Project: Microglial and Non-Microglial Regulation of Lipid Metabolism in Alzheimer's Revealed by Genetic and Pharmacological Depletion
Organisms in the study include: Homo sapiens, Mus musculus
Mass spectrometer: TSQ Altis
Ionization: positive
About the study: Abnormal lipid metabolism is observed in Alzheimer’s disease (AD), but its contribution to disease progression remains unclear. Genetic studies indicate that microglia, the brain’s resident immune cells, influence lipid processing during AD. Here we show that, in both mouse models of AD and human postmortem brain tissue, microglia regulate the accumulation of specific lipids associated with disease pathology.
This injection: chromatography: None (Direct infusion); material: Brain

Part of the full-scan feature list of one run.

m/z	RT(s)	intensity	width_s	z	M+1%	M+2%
857.8	4	1.9e5	4	-	-	-
654.9	5	2.9e5	3	-	-	-
630.6	5	2.6e5	5	-	-	-
956.0	5	2.3e5	11	-	-	-
591.0	5	2.1e5	5	-	-	-
604.7	6	2.7e5	5	-	-	-
861.7	6	2.6e5	4	-	-	-
969.8	6	1.6e5	6	-	-	-
667.4	7	3.1e5	5	-	-	-
991.7	7	2.9e5	13	-	-	-
921.2	7	2.7e5	4	-	-	-
950.9	7	2.7e5	4	-	-	-
653.0	7	2.6e5	5	-	-	-
968.1	8	2.9e5	6	-	-	-
977.9	8	2.9e5	10	-	-	-
994.6	8	2.7e5	7	-	-	-
989.9	8	2.6e5	6	-	-	-
934.8	8	2.5e5	5	-	-	-
672.2	9	3.1e5	4	-	-	-
718.8	9	3.0e5	9	-	-	-
648.0	9	2.8e5	8	-	-	-
875.9	10	2.9e5	5	-	-	-
668.7	10	2.5e5	5	-	-	-
928.2	10	3.1e5	7	-	-	-
886.0	10	2.6e5	8	-	-	-
940.0	11	3.0e5	9	-	-	-
579.8	11	3.0e5	9	-	-	-
691.7	11	2.9e5	9	-	-	-
992.8	11	2.6e5	6	-	-	-
861.1	12	2.9e5	6	-	-	-
868.0	12	2.9e5	9	-	-	-
984.2	12	2.8e5	7	-	-	-
728.0	13	3.0e5	4	-	-	-
986.7	13	2.9e5	19	-	-	-
985.5	13	2.7e5	3	-	-	-
857.3	13	2.7e5	8	-	-	-
970.7	13	2.5e5	3	-	-	-
863.8	14	3.1e5	3	-	-	-
618.9	14	3.0e5	4	-	-	-
858.2	14	2.9e5	7	-	-	-
621.9	14	2.8e5	5	-	-	-
975.1	14	2.7e5	8	1	98	-
567.6	15	3.1e5	4	-	-	-
968.8	15	3.0e5	4	-	-	-
762.1	15	2.9e5	5	-	-	-
936.1	15	2.9e5	3	-	-	-
954.0	15	2.8e5	8	-	-	-
825.9	15	2.7e5	5	-	-	-
924.0	15	2.7e5	5	-	-	-
861.0	15	2.3e5	5	-	-	-
883.7	15	2.9e5	8	-	-	-
985.8	15	2.9e5	15	-	-	-
953.1	15	2.8e5	2	-	-	-
655.8	15	2.7e5	14	-	-	-
965.8	15	2.5e5	8	-	-	-
974.7	16	3.0e5	7	-	-	-
907.1	16	2.9e5	17	-	-	-
615.8	16	2.9e5	5	-	-	-
975.6	16	2.9e5	4	-	-	-
967.1	16	2.8e5	3	-	-	-
981.9	16	2.7e5	4	-	-	-
994.3	16	2.7e5	5	-	-	-
990.0	17	3.0e5	9	-	-	-
721.7	17	2.7e5	4	-	-	-
757.1	17	2.7e5	4	-	-	-
903.2	17	2.7e5	5	-	-	-
726.9	17	2.4e5	3	-	-	-
668.6	18	2.5e5	5	-	-	-
674.1	19	2.8e5	6	-	-	-
933.9	19	2.5e5	4	-	-	-
665.7	19	2.8e5	24	-	-	-
937.1	20	2.0e5	6	-	-	-
869.4	20	3.0e5	3	-	-	-
672.3	20	2.9e5	7	-	-	-
535.9	20	2.8e5	6	-	-	-
540.7	21	3.0e5	3	-	-	-
991.4	21	2.8e5	5	-	-	-
949.6	21	2.9e5	6	-	-	-
957.0	21	2.9e5	7	-	-	-
714.2	22	2.8e5	10	-	-	-
963.7	22	2.7e5	11	-	-	-
584.6	22	2.6e5	4	-	-	-
853.8	22	2.4e5	3	-	-	-
926.1	22	2.3e5	4	-	-	-
857.4	23	3.0e5	9	-	-	-
956.5	23	2.9e5	26	-	-	-
993.9	23	2.2e5	7	-	-	-
514.2	23	2.9e5	26	-	-	-
972.8	23	2.8e5	10	-	-	-
901.3	23	2.7e5	6	-	-	-
515.7	23	2.6e5	6	-	-	-
672.8	24	3.0e5	11	-	-	-
673.6	24	3.0e5	11	-	-	-
955.1	24	2.8e5	9	-	-	-
560.2	24	2.5e5	4	-	-	-
995.3	24	3.0e5	21	-	-	-
996.9	24	2.8e5	6	-	-	-
968.7	24	2.8e5	6	-	-	-
993.3	24	2.6e5	7	-	-	-
957.4	25	3.1e5	6	-	-	-
